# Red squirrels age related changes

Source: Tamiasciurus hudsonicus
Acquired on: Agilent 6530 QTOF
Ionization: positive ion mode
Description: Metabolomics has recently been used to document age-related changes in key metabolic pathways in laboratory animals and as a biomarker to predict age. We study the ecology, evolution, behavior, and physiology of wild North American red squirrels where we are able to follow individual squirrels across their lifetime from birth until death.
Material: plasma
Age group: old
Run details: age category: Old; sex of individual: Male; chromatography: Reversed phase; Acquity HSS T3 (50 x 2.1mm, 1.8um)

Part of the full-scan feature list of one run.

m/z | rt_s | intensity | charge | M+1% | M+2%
84.960 | 1166 | 3.3e4 | - | - | -
299.201 | 1168 | 5.0e4 | 1 | 22 | 6
125.987 | 1172 | 9.2e4 | - | - | -
445.332 | 1181 | 6.1e4 | 1 | 30 | 6
503.335 | 1182 | 4.3e4 | 1 | 33 | 8
481.355 | 1202 | 4.7e5 | 1 | 30 | 6
503.337 | 1202 | 1.8e5 | 1 | 30 | 6
983.682 | 1202 | 1.1e5 | 1 | 62 | 22
565.307 | 1202 | 2.3e4 | 1 | 36 | 10
464.284 | 1209 | 4.1e4 | 1 | 30 | 10
333.205 | 1209 | 3.2e4 | 1 | 19 | -
281.173 | 1212 | 1.3e5 | 1 | 16 | 3
259.191 | 1212 | 2.0e4 | 1 | 15 | -
335.220 | 1215 | 9.1e4 | 1 | 20 | -
263.163 | 1215 | 2.9e4 | 1 | 16 | -
225.149 | 1219 | 2.2e4 | 1 | 15 | -
337.236 | 1224 | 3.0e4 | 1 | 21 | 5
833.429 | 1231 | 2.6e4 | 1 | 46 | 16
303.194 | 1232 | 7.4e4 | 1 | 20 | -
263.201 | 1232 | 5.7e4 | 1 | 19 | -
421.221 | 1232 | 2.3e4 | 1 | 24 | -
691.405 | 1236 | 2.9e4 | 1 | 40 | 12
301.217 | 1237 | 4.0e4 | 1 | 21 | -
365.137 | 1238 | 2.1e4 | 1 | 23 | -
333.205 | 1246 | 2.2e4 | 1 | 23 | -
301.142 | 1248 | 8.5e4 | 1 | 18 | -
279.163 | 1248 | 2.4e4 | 1 | 20 | -
289.155 | 1252 | 1.5e5 | 1 | 12 | -
267.173 | 1252 | 1.0e5 | 1 | 13 | -
335.126 | 1253 | 2.9e4 | 1 | 23 | 4
339.251 | 1253 | 3.3e4 | 1 | 23 | -
301.142 | 1258 | 9.0e4 | 1 | 17 | 3
279.162 | 1258 | 2.2e4 | - | - | -
447.311 | 1258 | 2.7e4 | 1 | 29 | 9
315.196 | 1261 | 3.2e4 | 1 | 25 | -
337.179 | 1261 | 2.5e4 | 1 | 25 | -
337.233 | 1262 | 3.1e4 | 1 | 21 | -
515.372 | 1264 | 6.6e4 | 1 | 34 | 6
457.368 | 1264 | 2.8e4 | 1 | 35 | -
501.320 | 1265 | 2.1e4 | 1 | 31 | -
970.936 | 1270 | 5.1e4 | - | - | -
971.046 | 1270 | 3.8e4 | - | - | -
970.703 | 1271 | 6.3e4 | - | - | -
356.280 | 1276 | 3.7e4 | 1 | 22 | 8
339.251 | 1278 | 8.4e4 | 1 | 20 | 4
309.204 | 1278 | 2.5e4 | 1 | 17 | -
400.343 | 1284 | 4.6e4 | - | - | -
531.366 | 1286 | 4.0e4 | 1 | 34 | 7
319.225 | 1288 | 7.3e4 | - | - | -
297.242 | 1288 | 2.7e4 | 1 | 21 | -
269.209 | 1288 | 2.0e4 | 1 | 16 | -
295.225 | 1292 | 4.1e4 | 1 | 19 | -
777.405 | 1293 | 2.2e4 | 1 | 42 | 12
339.194 | 1294 | 4.2e4 | 1 | 21 | -
349.236 | 1294 | 3.4e4 | 1 | 22 | -
293.210 | 1294 | 2.3e4 | 1 | 16 | -
426.360 | 1295 | 9.7e4 | 1 | 27 | 6
319.226 | 1296 | 1.9e5 | 1 | 19 | 3
279.233 | 1296 | 1.5e5 | 1 | 21 | 3
317.210 | 1296 | 7.3e4 | 1 | 19 | -
468.310 | 1299 | 1.2e5 | 1 | 24 | 5
490.292 | 1299 | 5.8e4 | 1 | 26 | 6
125.986 | 1299 | 7.2e4 | - | - | -
335.220 | 1303 | 4.5e5 | 1 | 19 | 3
518.325 | 1303 | 1.3e5 | 1 | 29 | 6
295.227 | 1303 | 1.1e5 | 1 | 19 | -
540.307 | 1303 | 8.5e4 | 1 | 29 | 8
277.217 | 1303 | 6.6e4 | 1 | 19 | -
313.238 | 1303 | 3.3e4 | 1 | 20 | -
351.186 | 1303 | 2.8e4 | 1 | 22 | -
494.324 | 1304 | 4.1e4 | 1 | 26 | -
516.307 | 1304 | 2.1e4 | 1 | 28 | -
429.298 | 1305 | 2.6e4 | 1 | 29 | -
84.960 | 1306 | 2.9e4 | - | - | -
319.225 | 1307 | 2.1e5 | 1 | 19 | -
309.205 | 1307 | 1.9e5 | 1 | 17 | -
297.242 | 1307 | 4.6e4 | - | - | -
199.169 | 1307 | 2.5e4 | 1 | 12 | -
357.279 | 1308 | 2.2e4 | 1 | 25 | -
321.241 | 1309 | 2.7e5 | 1 | 19 | 3
343.225 | 1310 | 2.9e5 | 1 | 20 | 4
303.232 | 1310 | 1.2e5 | 1 | 21 | -
380.257 | 1310 | 6.7e4 | 1 | 22 | 4
542.320 | 1310 | 4.3e4 | 1 | 31 | 8
280.159 | 1310 | 2.9e4 | 1 | 17 | -
361.236 | 1310 | 2.7e4 | - | - | -
339.160 | 1310 | 2.6e4 | 1 | 20 | -
347.220 | 1311 | 2.8e4 | 1 | 23 | -
513.356 | 1311 | 1.7e5 | 1 | 32 | 7
385.203 | 1311 | 2.5e4 | 1 | 20 | -
278.639 | 1312 | 6.1e4 | 2 | 30 | -
701.425 | 1312 | 2.1e4 | 1 | 45 | -
518.325 | 1312 | 1.0e6 | 1 | 30 | 6
540.307 | 1312 | 4.9e5 | 1 | 28 | -
537.301 | 1312 | 3.0e4 | 2 | 60 | -
281.247 | 1313 | 6.1e4 | 1 | 20 | 5
299.259 | 1313 | 3.6e4 | 1 | 18 | -
428.373 | 1313 | 3.3e4 | 1 | 31 | 6
494.326 | 1314 | 4.0e5 | 1 | 26 | 5
516.308 | 1314 | 1.8e5 | 1 | 25 | -
